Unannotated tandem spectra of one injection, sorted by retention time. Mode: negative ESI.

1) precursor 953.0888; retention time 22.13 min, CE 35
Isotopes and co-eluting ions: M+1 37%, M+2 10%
916.8799 ... 157; 934.8140 ... 999

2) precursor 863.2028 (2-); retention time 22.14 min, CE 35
311.1394 ... 479; 431.1684 ... 999; 604.1684 ... 287; 693.1313 ... 271; 701.0663 ... 271; 723.4346 ... 132; 774.9996 ... 442; 778.0132 ... 789
813.9504 ... 117; 819.2628 ... 885; 827.3406 ... 132; 1012.9418 ... 163; 1150.6106 ... 148

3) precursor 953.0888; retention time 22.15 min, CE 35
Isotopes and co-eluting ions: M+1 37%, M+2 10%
917.8254 ... 174; 935.1546 ... 204; 935.8293 ... 999

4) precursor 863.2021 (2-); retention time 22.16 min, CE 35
338.8317 ... 495; 449.1605 ... 221; 477.2499 ... 158; 686.1437 ... 203; 693.3598 ... 408; 711.1789 ... 503; 734.7396 ... 499; 770.1829 ... 411
775.7186 ... 284; 778.0157 ... 534; 785.3952 ... 999; 794.6697 ... 748; 819.0291 ... 576; 826.9040 ... 896; 845.2805 ... 306; 896.7966 ... 641
1105.6497 ... 559

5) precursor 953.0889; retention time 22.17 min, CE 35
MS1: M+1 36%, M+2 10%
916.9182 ... 154; 934.7874 ... 999

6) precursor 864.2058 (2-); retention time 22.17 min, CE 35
396.3661 ... 689; 431.3602 ... 600; 432.2382 ... 341; 550.0908 ... 631; 657.2621 ... 187; 685.1917 ... 340; 702.0968 ... 384; 710.7119 ... 314
711.8282 ... 407; 717.2407 ... 297; 801.1878 ... 494; 817.8932 ... 384; 828.0363 ... 252; 828.6702 ... 300; 833.8963 ... 604; 845.4363 ... 996
1025.9103 ... 230; 1043.3533 ... 384; 1060.0785 ... 339; 1102.9519 ... 999; 1138.8408 ... 253; 1437.8828 ... 326

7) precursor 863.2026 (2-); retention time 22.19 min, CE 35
407.1561 ... 600; 483.1987 ... 268; 500.5279 ... 198; 514.9563 ... 290; 540.9907 ... 362; 559.0547 ... 487; 572.6232 ... 475; 575.0002 ... 245
693.4809 ... 268; 698.9332 ... 999; 711.1638 ... 245; 803.5498 ... 244; 805.7145 ... 314; 809.0282 ... 314; 819.3110 ... 478; 827.0016 ... 406
845.3354 ... 851; 1409.1056 ... 405

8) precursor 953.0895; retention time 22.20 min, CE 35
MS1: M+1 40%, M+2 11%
916.8625 ... 143; 934.7988 ... 999

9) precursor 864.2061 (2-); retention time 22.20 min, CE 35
287.0504 ... 95; 430.8982 ... 999; 432.2055 ... 339; 452.1245 ... 95; 493.1827 ... 206; 513.0685 ... 196; 575.1866 ... 95; 688.1747 ... 247
707.5804 ... 106; 712.1686 ... 275; 715.8806 ... 234; 725.1483 ... 115; 736.7523 ... 207; 771.8491 ... 217; 784.2192 ... 208; 786.4106 ... 246
788.1332 ... 144; 817.8822 ... 524; 819.2967 ... 135; 841.2568 ... 360; 988.6762 ... 610; 1026.9712 ... 115; 1134.7700 ... 401; 1314.0668 ... 109
1441.6212 ... 156

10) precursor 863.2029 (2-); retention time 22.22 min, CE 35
273.1736 ... 692; 327.0192 ... 203; 425.3665 ... 250; 431.2638 ... 548; 443.0765 ... 227; 449.1567 ... 374; 479.1504 ... 371; 541.3748 ... 226
575.0153 ... 999; 601.2781 ... 347; 694.6148 ... 718; 699.4985 ... 301; 710.8826 ... 299; 712.8372 ... 806; 761.2592 ... 347; 773.2652 ... 417
805.8190 ... 347; 819.0673 ... 203; 826.7696 ... 275; 830.8937 ... 419; 844.6404 ... 393; 898.2544 ... 204; 970.8203 ... 516; 1154.0332 ... 443

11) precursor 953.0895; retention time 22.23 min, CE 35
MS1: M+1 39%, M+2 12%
917.0308 ... 134; 934.7869 ... 999

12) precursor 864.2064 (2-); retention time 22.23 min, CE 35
298.8303 ... 238; 342.3643 ... 513; 406.8635 ... 289; 424.7927 ... 309; 432.1836 ... 542; 494.7130 ... 552; 643.1282 ... 450; 692.4714 ... 201
694.1306 ... 353; 696.0562 ... 211; 712.3078 ... 373; 713.5795 ... 456; 720.6899 ... 170; 738.8907 ... 536; 744.2573 ... 354; 771.8792 ... 211
776.4588 ... 211; 779.1021 ... 435; 803.2682 ... 579; 817.2885 ... 703; 818.2247 ... 999; 833.3804 ... 613; 845.1672 ... 467; 916.5191 ... 292
1312.3966 ... 349; 1438.8846 ... 333

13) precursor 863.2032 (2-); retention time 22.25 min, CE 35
431.0906 ... 988; 446.7567 ... 190; 484.8641 ... 235; 556.9673 ... 212; 562.0997 ... 418; 570.0146 ... 280; 574.9284 ... 997; 623.1232 ... 956
699.3102 ... 213; 701.4285 ... 666; 710.5087 ... 258; 711.2132 ... 999; 743.0759 ... 764; 773.4199 ... 507; 775.4344 ... 235; 776.2648 ... 282
786.1733 ... 394; 791.1276 ... 348; 798.7606 ... 438; 813.8083 ... 371; 827.2377 ... 538; 830.9260 ... 504; 841.2595 ... 977; 844.5877 ... 939
957.6155 ... 436; 1039.1077 ... 281; 1202.0889 ... 734; 1436.3027 ... 190

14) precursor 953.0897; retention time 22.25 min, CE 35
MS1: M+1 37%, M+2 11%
916.8337 ... 145; 934.8122 ... 999

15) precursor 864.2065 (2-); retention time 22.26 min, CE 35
265.0710 ... 247; 440.9974 ... 409; 487.0646 ... 199; 559.2090 ... 162; 565.6501 ... 186; 585.1433 ... 296; 623.2530 ... 198; 694.0949 ... 176
712.0782 ... 396; 737.7735 ... 186; 738.9457 ... 489; 760.3829 ... 523; 776.6458 ... 336; 779.0301 ... 174; 788.0763 ... 394; 801.7864 ... 355
803.8697 ... 308; 806.3304 ... 212; 814.8990 ... 369; 817.9368 ... 552; 823.9025 ... 259; 845.3270 ... 999; 846.7698 ... 212; 849.5764 ... 235
988.7873 ... 198; 1152.8171 ... 322; 1173.0256 ... 199; 1482.7472 ... 466

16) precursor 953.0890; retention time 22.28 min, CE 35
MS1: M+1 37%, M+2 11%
916.9213 ... 160; 934.2513 ... 97; 934.8677 ... 999

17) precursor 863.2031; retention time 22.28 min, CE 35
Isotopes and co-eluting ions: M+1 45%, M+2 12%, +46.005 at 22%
289.1801 ... 110; 300.2098 ... 143; 419.9154 ... 109; 431.2698 ... 110; 437.2051 ... 232; 533.2619 ... 154; 541.2971 ... 125; 560.8163 ... 145
565.2082 ... 330; 574.7534 ... 154; 587.2101 ... 134; 647.2574 ... 155; 680.3533 ... 154; 687.5016 ... 130; 693.2125 ... 515; 700.3388 ... 191
711.2117 ... 999; 723.2242 ... 101; 737.2154 ... 108; 784.2076 ... 109; 787.0318 ... 101; 800.1083 ... 225; 803.5441 ... 205; 814.2729 ... 669
819.4964 ... 137; 841.4455 ... 323; 845.2202 ... 548; 848.2180 ... 329

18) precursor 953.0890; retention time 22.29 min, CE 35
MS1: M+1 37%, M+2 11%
917.8356 ... 157; 935.1960 ... 117; 935.8397 ... 999

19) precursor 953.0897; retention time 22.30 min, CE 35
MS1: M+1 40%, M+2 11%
916.8884 ... 145; 934.7979 ... 999

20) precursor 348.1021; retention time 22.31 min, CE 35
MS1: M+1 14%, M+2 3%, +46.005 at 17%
207.0405 ... 999; 304.1169 ... 769

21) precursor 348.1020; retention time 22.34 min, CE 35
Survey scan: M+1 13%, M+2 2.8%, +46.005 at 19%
207.1197 ... 999; 304.0786 ... 830

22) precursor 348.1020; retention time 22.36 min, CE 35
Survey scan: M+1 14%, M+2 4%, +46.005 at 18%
207.0600 ... 999; 304.0118 ... 792

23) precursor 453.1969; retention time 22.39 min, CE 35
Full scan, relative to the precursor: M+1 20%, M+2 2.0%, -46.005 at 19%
407.2068 ... 999; 431.2076 ... 69

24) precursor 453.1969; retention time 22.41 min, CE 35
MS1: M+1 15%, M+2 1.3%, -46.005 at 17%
407.1259 ... 999; 431.2101 ... 65

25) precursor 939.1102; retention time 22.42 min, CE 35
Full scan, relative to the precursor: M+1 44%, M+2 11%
786.8979 ... 999

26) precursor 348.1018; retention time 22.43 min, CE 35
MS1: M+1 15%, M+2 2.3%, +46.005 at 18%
207.0314 ... 999; 304.0467 ... 804

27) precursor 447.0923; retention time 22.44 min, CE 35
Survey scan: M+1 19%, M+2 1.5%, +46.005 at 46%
285.0634 ... 999; 327.1589 ... 42

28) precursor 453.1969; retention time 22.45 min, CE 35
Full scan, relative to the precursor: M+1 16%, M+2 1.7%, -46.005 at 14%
407.1436 ... 999; 431.1919 ... 117

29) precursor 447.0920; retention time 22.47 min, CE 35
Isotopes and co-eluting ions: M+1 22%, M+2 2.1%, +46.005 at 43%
285.0099 ... 999

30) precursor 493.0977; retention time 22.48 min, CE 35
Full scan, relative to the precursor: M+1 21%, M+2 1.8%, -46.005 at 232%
330.1852 ... 53; 331.1234 ... 106; 361.1639 ... 44; 447.0885 ... 999

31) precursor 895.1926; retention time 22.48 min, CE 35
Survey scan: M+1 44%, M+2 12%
285.0381 ... 158; 447.1207 ... 999

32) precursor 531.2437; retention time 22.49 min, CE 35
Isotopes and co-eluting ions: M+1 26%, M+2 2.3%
369.1933 ... 259; 387.2217 ... 999; 429.1923 ... 302; 469.1005 ... 87; 487.0974 ... 73

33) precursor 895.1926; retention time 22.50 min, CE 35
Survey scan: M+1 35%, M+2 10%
285.1946 ... 139; 447.0627 ... 999

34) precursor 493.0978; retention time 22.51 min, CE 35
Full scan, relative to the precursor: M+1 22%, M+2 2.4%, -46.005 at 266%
331.1212 ... 123; 447.1830 ... 999

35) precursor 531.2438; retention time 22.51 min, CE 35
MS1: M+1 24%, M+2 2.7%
369.2255 ... 251; 387.2026 ... 999; 429.0679 ... 281; 469.0904 ... 83; 487.0324 ... 82

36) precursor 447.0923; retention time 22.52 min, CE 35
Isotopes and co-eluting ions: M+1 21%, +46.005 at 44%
285.0425 ... 999

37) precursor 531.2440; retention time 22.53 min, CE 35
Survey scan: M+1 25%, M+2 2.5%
369.2394 ... 245; 387.1741 ... 999; 429.1553 ... 305; 469.1247 ... 79; 487.0766 ... 75

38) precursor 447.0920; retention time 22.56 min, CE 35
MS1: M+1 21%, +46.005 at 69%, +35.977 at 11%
285.0169 ... 999; 327.0552 ... 43

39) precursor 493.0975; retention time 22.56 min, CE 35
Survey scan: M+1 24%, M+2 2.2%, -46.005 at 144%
330.1080 ... 53; 331.0096 ... 172; 447.0672 ... 999

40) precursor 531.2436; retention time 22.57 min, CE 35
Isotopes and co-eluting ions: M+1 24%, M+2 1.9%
369.1824 ... 242; 387.2178 ... 999; 429.0610 ... 321; 469.2129 ... 65; 486.9967 ... 86

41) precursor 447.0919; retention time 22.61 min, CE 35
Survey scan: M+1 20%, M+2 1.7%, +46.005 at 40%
285.0238 ... 999; 327.0408 ... 88; 357.1196 ... 42

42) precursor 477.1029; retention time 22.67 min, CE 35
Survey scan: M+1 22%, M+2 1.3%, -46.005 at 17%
163.0612 ... 241; 169.0295 ... 699; 193.0537 ... 80; 205.0449 ... 130; 211.1310 ... 150; 235.0402 ... 451; 265.1694 ... 743; 307.1071 ... 51
313.1179 ... 230; 314.9956 ... 999; 325.0087 ... 75; 331.0600 ... 291; 356.9616 ... 117; 387.0110 ... 141; 416.9814 ... 715; 441.0156 ... 198
459.1039 ... 49

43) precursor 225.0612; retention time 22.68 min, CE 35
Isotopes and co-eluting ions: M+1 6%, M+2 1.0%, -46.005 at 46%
109.1146 ... 46; 179.1027 ... 999; 207.0641 ... 685

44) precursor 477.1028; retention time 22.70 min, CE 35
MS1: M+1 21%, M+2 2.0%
163.0954 ... 218; 169.0085 ... 736; 193.1360 ... 76; 205.0245 ... 167; 211.0058 ... 114; 235.0434 ... 468; 265.0801 ... 852; 307.1708 ... 75
313.1104 ... 229; 315.0020 ... 999; 325.0837 ... 93; 331.1284 ... 269; 357.0599 ... 104; 387.0199 ... 132; 417.0984 ... 739; 441.0425 ... 212

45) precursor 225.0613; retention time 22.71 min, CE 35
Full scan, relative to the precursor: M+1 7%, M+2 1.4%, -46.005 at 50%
163.1671 ... 86; 178.9886 ... 999; 189.0454 ... 41; 207.0759 ... 612

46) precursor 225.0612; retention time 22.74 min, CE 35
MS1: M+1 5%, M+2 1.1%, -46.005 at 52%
163.1376 ... 75; 178.9847 ... 999; 181.1917 ... 42; 207.1380 ... 534

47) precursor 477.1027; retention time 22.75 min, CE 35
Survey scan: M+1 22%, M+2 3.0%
163.0522 ... 259; 169.0079 ... 760; 193.0877 ... 95; 205.1561 ... 175; 211.1112 ... 122; 235.1897 ... 507; 265.0364 ... 803; 307.0796 ... 45
313.0343 ... 215; 315.1076 ... 999; 325.1379 ... 94; 331.0675 ... 310; 357.0893 ... 103; 387.0677 ... 187; 416.9848 ... 792; 441.0317 ... 174
459.1073 ... 46

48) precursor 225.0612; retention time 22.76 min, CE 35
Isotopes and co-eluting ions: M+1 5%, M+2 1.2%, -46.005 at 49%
163.1936 ... 50; 178.9834 ... 999; 207.1272 ... 514

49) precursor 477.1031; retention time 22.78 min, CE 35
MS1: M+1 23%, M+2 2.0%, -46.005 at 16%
163.0964 ... 227; 169.0956 ... 779; 193.0241 ... 90; 205.1145 ... 158; 211.1175 ... 143; 235.0359 ... 490; 265.1045 ... 792; 271.1597 ... 50
307.1455 ... 61; 313.0465 ... 245; 315.0464 ... 999; 324.9919 ... 90; 331.0743 ... 289; 356.9779 ... 103; 387.0048 ... 139; 416.9691 ... 732
441.0385 ... 156; 459.1054 ... 46

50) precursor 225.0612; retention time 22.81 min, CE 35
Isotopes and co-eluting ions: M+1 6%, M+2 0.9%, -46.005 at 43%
178.9843 ... 999; 207.0272 ... 413

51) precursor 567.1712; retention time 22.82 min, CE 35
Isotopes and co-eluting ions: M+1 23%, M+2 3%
357.1577 ... 766; 387.1010 ... 999; 417.1323 ... 411; 429.1254 ... 143; 447.0220 ... 688; 459.0983 ... 198; 477.0812 ... 655; 489.1907 ... 111
507.0933 ... 66; 549.1524 ... 205

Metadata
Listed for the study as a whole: Jatropha curcas, blank sample
Instrument: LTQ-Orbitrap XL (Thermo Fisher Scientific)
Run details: organism: Jatropha curcas; isolate: KDRI2022_SE15_JC0001; tissue: fruit; dev stage: stage 1 (female flower-buds)
Data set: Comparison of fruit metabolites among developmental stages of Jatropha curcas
